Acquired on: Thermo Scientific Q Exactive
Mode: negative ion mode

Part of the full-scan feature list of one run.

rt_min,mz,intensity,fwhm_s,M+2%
14.80,565.969,2.6e5,11,-
14.80,343.001,2.4e5,19,-
14.80,754.974,1.9e5,7,-
14.80,203.032,1.7e5,6,-
14.80,412.992,1.6e5,18,-
14.80,425.004,1.6e5,15,-
14.80,224.999,1.6e5,17,-
14.80,884.955,1.6e5,7,-
14.80,313.171,1.6e5,10,-
14.80,245.097,1.3e5,6,-
14.80,786.922,1.2e5,4,-
14.80,638.947,1.2e5,10,-
14.80,717.966,1.2e5,8,-
14.80,381.009,1.1e5,25,-
14.80,140.798,1.1e5,8,-
14.80,395.173,1.1e5,7,-
14.80,918.980,1.0e5,11,-
14.82,649.009,4.4e5,19,-
14.82,141.965,4.3e5,12,-
14.82,731.012,2.9e5,19,-
14.82,606.970,2.0e5,19,-
14.82,344.810,1.6e5,11,-
14.82,802.952,1.5e5,10,-
14.82,146.024,1.3e5,24,-
14.82,463.968,6.2e4,8,-
14.82,606.998,5.9e4,11,-
14.84,118.969,3.9e5,15,-
14.84,740.979,2.8e5,21,-
14.84,140.985,2.6e5,20,-
14.84,212.090,7.1e4,15,-
14.84,125.992,4.1e4,12,-
14.87,429.023,2.9e5,15,-
14.87,904.984,2.2e5,14,-
14.87,688.973,2.0e5,11,-
14.87,140.989,1.9e5,14,-
14.87,198.975,1.7e5,18,-
14.87,636.492,1.5e5,15,-
14.87,595.491,1.4e5,19,-
14.87,463.012,1.3e5,8,-
14.87,82.002,8.4e4,21,-
14.87,623.982,6.9e4,8,-
14.87,938.945,6.2e4,10,-
14.87,118.975,6.0e4,19,-
14.89,576.972,1.7e5,7,-
14.89,141.124,1.6e5,11,-
14.89,836.976,1.5e5,10,-
14.89,140.910,1.5e5,10,-
14.89,140.979,1.2e5,26,-
14.89,223.057,1.1e5,7,-
14.91,635.991,4.2e5,16,-
14.91,94.980,4.0e5,16,-
14.91,512.986,2.9e5,19,-
14.91,710.480,2.5e5,10,-
14.91,149.055,2.0e5,10,-
14.91,756.981,2.0e5,8,-
14.91,344.812,1.7e5,19,-
14.91,262.877,1.6e5,21,-
14.91,318.068,8.4e4,11,-
14.91,446.982,5.4e4,11,-
14.94,822.982,3.6e5,10,-
14.94,833.484,3.3e5,7,-
14.94,362.982,2.9e5,21,-
14.94,471.008,2.9e5,16,-
14.94,669.478,2.7e5,15,-
14.94,592.028,2.5e5,15,-
14.94,587.475,2.2e5,14,-
14.94,721.959,1.9e5,17,-
14.94,942.997,1.9e5,17,-
14.94,729.974,1.9e5,11,-
14.94,845.464,1.7e5,10,-
14.94,331.000,1.5e5,17,-
14.96,128.004,3.6e5,21,-
14.96,885.964,2.4e5,10,-
14.96,100.010,2.3e5,22,-
14.96,985.508,2.2e5,7,-
14.96,636.018,2.1e5,10,-
14.96,628.477,2.1e5,17,-
14.96,554.489,2.1e5,9,-
14.96,265.017,1.9e5,21,-
14.96,350.044,1.7e5,12,-
14.96,305.080,9.4e4,14,-
14.96,223.054,8.7e4,11,-
14.96,763.463,7.5e4,10,-
14.96,662.999,7.5e4,13,-
14.96,879.499,7.2e4,8,-
14.96,386.940,6.7e4,12,-
14.96,755.019,6.2e4,12,-
14.98,375.179,1.7e5,22,-
14.98,141.196,1.6e5,9,-
15.01,710.981,1.9e5,5,-
15.01,292.011,1.9e5,6,-
15.01,140.976,1.5e5,19,-
15.01,125.993,9.0e4,8,-
15.03,124.001,4.2e5,20,-
15.03,687.020,3.3e5,6,-
15.03,647.972,2.4e5,6,-
15.03,526.987,1.8e5,7,-
15.03,87.045,1.0e5,14,-
15.04,803.963,2.7e5,4,-
15.04,915.486,2.3e5,3,-
15.04,504.996,8.2e4,12,-
15.04,305.085,7.4e4,9,-
15.05,741.004,4.2e5,32,-
15.05,792.483,3.5e5,11,-
15.05,82.003,2.3e5,8,-
15.05,874.486,2.3e5,4,-
15.05,444.985,2.1e5,14,-
15.05,703.512,1.9e5,9,-
15.05,97.026,8.2e4,18,-
15.06,769.525,1.8e5,6,-
15.07,751.481,4.3e5,3,-
15.07,157.011,2.9e5,21,-
15.07,616.997,2.8e5,5,-
15.07,967.966,2.1e5,4,-
15.07,95.025,7.5e4,6,-
15.07,860.995,4.3e5,25,-
15.07,101.061,2.4e5,8,-
15.07,306.196,2.1e5,26,-
15.07,113.993,1.9e5,2,-
15.08,985.508,3.5e5,3,-
15.08,280.978,2.9e5,22,-
15.08,810.525,2.9e5,4,-
15.08,669.979,1.5e5,4,-
15.09,592.028,3.5e5,13,-
15.09,305.101,7.8e4,18,-
15.09,838.500,6.0e4,4,-
15.10,687.521,1.9e5,4,-
15.10,140.798,1.6e5,6,-
15.10,292.003,1.3e5,21,-
15.11,82.003,2.4e5,3,-
15.11,879.498,1.8e5,4,-
15.11,140.009,1.7e5,5,-
15.12,141.038,2.8e5,3,-
15.12,471.008,2.2e5,3,-
15.12,919.999,1.9e5,8,-
15.12,318.068,1.4e5,7,-
15.12,104.035,7.4e4,3,-
15.13,673.027,3.7e5,8,-
15.13,813.015,1.9e5,3,-
15.13,797.495,1.6e5,11,-
15.13,364.979,9.5e4,16,-
15.13,646.520,8.8e4,5,-
15.14,82.003,2.5e5,6,-
15.14,119.035,8.1e4,4,-
15.15,635.991,3.9e5,2,-
15.15,963.051,3.3e5,11,-
15.15,226.027,2.5e5,15,-
15.15,305.084,1.6e5,8,-
15.15,961.000,1.6e5,8,-
15.16,537.016,4.4e5,22,-
15.16,576.998,3.9e5,12,-
15.16,921.047,3.6e5,7,-
15.16,619.019,3.4e5,7,-
15.16,863.005,3.1e5,13,-
15.16,526.987,2.4e5,2,-
15.16,800.049,2.2e5,4,-
15.16,715.646,2.0e5,11,-
15.16,927.968,1.9e5,7,-
15.16,118.041,8.5e4,8,-
15.16,72.072,7.5e4,14,-
15.17,955.987,3.6e5,18,-
15.17,140.986,3.3e5,8,-
15.17,632.524,3.0e5,15,-
15.17,299.006,1.7e5,6,-
15.18,307.998,3.5e5,4,-
15.18,116.928,2.3e5,6,-
15.18,374.006,1.9e5,12,-
15.18,908.520,1.8e5,10,-
15.18,511.017,7.8e4,5,-
15.19,659.001,4.4e5,30,-
15.19,867.016,2.9e5,9,-
15.19,662.010,2.9e5,13,-
15.19,701.023,2.9e5,8,-
15.19,511.026,2.8e5,3,-
15.19,949.520,1.1e5,3,-
15.19,305.078,8.8e4,6,-
15.20,826.015,3.9e5,7,-
15.20,897.497,3.6e5,34,-
15.20,798.546,2.1e5,8,-
15.20,113.993,7.0e4,5,-
15.21,604.516,4.2e5,25,-
15.21,985.508,3.8e5,3,-
15.21,128.004,2.9e5,4,-
15.21,633.547,3.5e5,14,-
15.21,534.493,2.8e5,5,-
15.21,155.032,2.6e5,17,-
15.21,92.034,7.4e4,6,-
15.22,757.042,4.3e5,8,-
15.22,554.040,4.2e5,13,-
15.22,699.000,4.1e5,6,-
15.22,450.980,3.0e5,4,-
15.22,826.517,2.5e5,3,-
15.22,554.015,2.3e5,6,-
15.22,691.186,2.1e5,12,-
15.22,839.546,2.0e5,7,-
15.22,319.038,9.3e4,10,-
15.22,621.509,8.2e4,5,-
15.23,905.010,4.0e5,11,-
15.23,744.012,3.9e5,11,-
15.23,674.538,3.5e5,13,-
